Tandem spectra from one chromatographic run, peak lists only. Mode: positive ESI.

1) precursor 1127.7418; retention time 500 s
86.0959	81
136.0753	100
185.1647	32
213.1592	35

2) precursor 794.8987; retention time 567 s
86.0960	69
131.1174	15
249.1235	72
277.1186	100
362.2075	19
390.2026	46
407.2288	33
409.1624	32
501.2353	8
666.3128	5
779.3954	7
786.3853	22
793.3763	17

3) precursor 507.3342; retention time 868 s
86.0962	12
104.1067	100
124.9998	11
184.0730	38

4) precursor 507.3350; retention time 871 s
86.0963	11
104.1068	100
124.9997	11
184.0730	37

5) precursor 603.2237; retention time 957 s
482.2101	4
484.1930	4
499.2104	28
527.2078	22
603.2224	100

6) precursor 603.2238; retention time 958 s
484.1880	5
498.2048	33
527.2078	23
603.2218	100

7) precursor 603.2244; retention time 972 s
471.2163	3
484.1885	4
498.2053	31
527.2075	21
603.2220	100

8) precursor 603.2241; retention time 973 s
471.2156	3
484.1883	3
498.2047	31
527.2071	21
603.2216	100

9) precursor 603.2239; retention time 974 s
471.2189	4
484.1903	5
498.2052	29
527.2082	23
603.2227	100

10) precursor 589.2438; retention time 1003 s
471.2183	3
485.2344	12
529.2242	15
589.2435	100

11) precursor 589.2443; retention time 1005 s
471.2163	4
485.2338	13
529.2234	18
589.2437	100

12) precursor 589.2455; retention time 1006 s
471.2188	4
485.2338	11
529.2241	17
589.2438	100

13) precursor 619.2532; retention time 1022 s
184.0728	26
393.9716	9
477.9893	9
501.2254	8
531.2035	13
540.0074	18
619.2518	100

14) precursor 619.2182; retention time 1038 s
184.0730	60
393.9730	11
459.2181	16
470.2105	14
487.2146	13
531.2024	39
540.0082	19
619.2182	100

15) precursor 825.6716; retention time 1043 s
184.0728	100
191.1061	29
395.3309	16
413.3408	76

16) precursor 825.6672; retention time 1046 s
86.0961	4
184.0731	100
191.1064	24
395.3308	14
413.3411	65

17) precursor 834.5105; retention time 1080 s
111.0433	4
137.0591	21
184.0728	91
203.1792	4
231.1738	9
249.1847	18
277.1794	100
341.3044	6
351.2155	4
617.4770	12
649.5029	10
802.4860	10
834.5098	41

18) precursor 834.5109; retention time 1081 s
111.0433	3
137.0593	20
184.0726	88
203.1786	5
231.1741	9
249.1846	21
277.1789	100
341.3041	6
364.2112	5
617.4750	11
649.5018	11
802.4827	10
834.5097	42

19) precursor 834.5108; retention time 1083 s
86.0960	4
111.0438	4
137.0591	20
184.0726	100
203.1790	4
231.1741	9
249.1849	20
277.1793	98
341.3039	6
351.2155	4
617.4776	12
649.5009	11
802.4839	10
834.5104	43

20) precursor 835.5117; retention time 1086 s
86.0960	3
111.0434	4
137.0591	18
184.0728	100
203.1791	4
231.1743	9
249.1848	19
277.1792	94
341.3044	5
617.4761	12
649.5011	10
802.4846	9
835.5124	17

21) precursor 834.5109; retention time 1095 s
86.0962	3
137.0595	17
184.0732	100
249.1851	14
277.1796	69
344.3530	5
617.4785	8
649.5031	8
802.4841	8
834.5115	30

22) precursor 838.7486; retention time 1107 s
74.0592	11
104.1067	3
184.0733	78
344.3521	100
477.3932	12
495.4028	4

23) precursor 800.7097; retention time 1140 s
86.0961	4
104.1067	4
127.0750	9
139.0752	10
184.0729	100
319.3000	4
347.3310	3
445.3680	10
463.3773	49
798.6343	8

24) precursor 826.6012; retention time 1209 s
104.1064	30
132.1012	12
184.0727	100
824.6497	9
826.6005	45

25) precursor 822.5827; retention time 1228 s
104.1065	100
132.1015	33
184.0731	33
820.5709	19
822.5859	93

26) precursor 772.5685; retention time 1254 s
104.1063	95
132.1012	33
184.0729	45
770.5977	5
772.5695	100

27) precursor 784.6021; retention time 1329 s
86.0965	5
104.1057	3
184.0729	100
236.1490	11
522.3793	6
784.6015	37

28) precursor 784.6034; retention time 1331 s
184.0729	100
236.1485	11
522.3763	6
784.6033	36

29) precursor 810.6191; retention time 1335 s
86.0961	4
184.0731	100
236.1494	6
810.6143	33

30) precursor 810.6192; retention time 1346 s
86.0955	5
184.0729	100
236.1482	10
808.5806	6
810.6178	40

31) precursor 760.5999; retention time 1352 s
124.9995	4
184.0727	100
236.1494	20
474.3753	5
498.3777	21
758.5863	19
760.6014	54

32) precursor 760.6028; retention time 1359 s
101.0706	16
184.0728	100
236.1496	19
474.3783	5
498.3783	28
758.5843	15
760.6030	62

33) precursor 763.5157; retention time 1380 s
101.0707	100
184.0732	46
236.1494	7
498.3770	5
761.6065	12

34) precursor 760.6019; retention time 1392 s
101.0708	4
124.9993	4
184.0732	100
236.1501	15
498.3794	11
758.5701	7
760.6064	48

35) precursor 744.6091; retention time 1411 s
86.0965	3
124.9997	4
184.0732	100
460.4002	18
742.5721	9
744.6083	32

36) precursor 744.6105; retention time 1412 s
86.0964	5
124.9996	3
184.0730	100
460.3992	23
742.5692	11
744.6084	34

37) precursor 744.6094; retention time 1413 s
86.0962	4
184.0732	100
460.3990	22
742.5705	8
744.6061	31

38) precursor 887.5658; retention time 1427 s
104.1067	15
184.0730	25
280.2626	5
368.0503	8
518.4924	8
549.2500	14
591.2599	16
609.2700	46
884.6924	17
885.6970	15
887.5647	100

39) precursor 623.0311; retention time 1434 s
86.0962	6
184.0731	100
289.9420	7
331.9525	15
393.9702	24
540.0046	35
623.0315	59

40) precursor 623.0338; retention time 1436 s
86.0964	8
184.0733	100
269.9377	7
289.9433	10
331.9542	15
393.9710	22
413.9777	13
455.9876	20
540.0063	44
623.0314	71

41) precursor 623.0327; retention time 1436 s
184.0733	100
289.9439	12
331.9519	19
393.9710	23
540.0046	47
623.0303	68

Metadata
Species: Orbicella faveolata
Mass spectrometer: impact II
Preparation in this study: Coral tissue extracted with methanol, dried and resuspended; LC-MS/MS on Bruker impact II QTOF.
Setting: Sand
Health: SCTLD present
Material: coral tissue extract
Time: Fall
Treatment: amoxicillin
Dataset: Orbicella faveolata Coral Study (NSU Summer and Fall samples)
